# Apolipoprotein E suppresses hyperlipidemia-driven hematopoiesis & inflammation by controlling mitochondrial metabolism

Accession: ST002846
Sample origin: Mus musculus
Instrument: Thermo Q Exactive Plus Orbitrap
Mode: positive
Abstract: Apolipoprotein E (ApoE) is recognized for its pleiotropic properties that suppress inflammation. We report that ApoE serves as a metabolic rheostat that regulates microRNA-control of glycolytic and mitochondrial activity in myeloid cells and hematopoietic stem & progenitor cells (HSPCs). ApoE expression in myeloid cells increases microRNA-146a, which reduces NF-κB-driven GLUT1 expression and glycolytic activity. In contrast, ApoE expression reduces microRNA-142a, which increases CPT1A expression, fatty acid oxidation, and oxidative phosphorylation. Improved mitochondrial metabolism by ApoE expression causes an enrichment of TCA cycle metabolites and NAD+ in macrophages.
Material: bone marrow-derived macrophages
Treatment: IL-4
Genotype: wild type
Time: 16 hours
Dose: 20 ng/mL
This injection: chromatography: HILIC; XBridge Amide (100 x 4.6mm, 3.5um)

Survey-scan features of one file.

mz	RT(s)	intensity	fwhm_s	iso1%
295.0939	250	9.6e4	97	-
309.1099	250	8.6e4	81	-
432.2796	252	9.5e5	27	19
227.1751	252	8.6e5	28	14
131.1179	252	6.8e5	110	-
476.3059	252	5.3e5	32	24
302.2433	252	4.3e5	63	21
209.0518	252	3.8e5	45	-
258.1982	252	3.6e5	35	-
173.1284	252	3.4e5	112	-
251.1252	252	3.2e5	62	-
414.2692	252	2.6e5	34	-
315.1908	252	2.3e5	32	-
138.0912	252	2.2e5	23	-
329.2066	252	2.0e5	78	-
564.3578	252	1.9e5	20	-
453.3427	252	1.9e5	42	-
195.1126	252	1.8e5	12	-
145.0970	252	1.8e5	47	-
313.2117	252	1.6e5	39	-
303.1909	252	1.5e5	49	-
343.2585	252	1.5e5	18	-
288.2277	252	1.4e5	42	-
283.1304	252	1.3e5	51	-
284.2064	252	1.3e5	42	-
458.2954	252	1.2e5	18	-
195.1303	252	1.2e5	37	-
127.0865	252	1.2e5	69	-
84.0572	252	1.1e5	20	-
318.2270	252	1.0e5	80	-
329.2429	252	9.8e4	25	-
268.2114	252	9.7e4	32	-
284.9541	252	9.3e4	30	-
317.2428	252	9.3e4	25	-
268.9804	252	8.9e4	27	-
198.0524	252	8.6e4	17	-
308.2062	252	8.4e4	15	-
297.2011	252	8.2e4	10	-
66.0340	252	8.0e4	112	-
323.1823	252	7.9e4	15	-
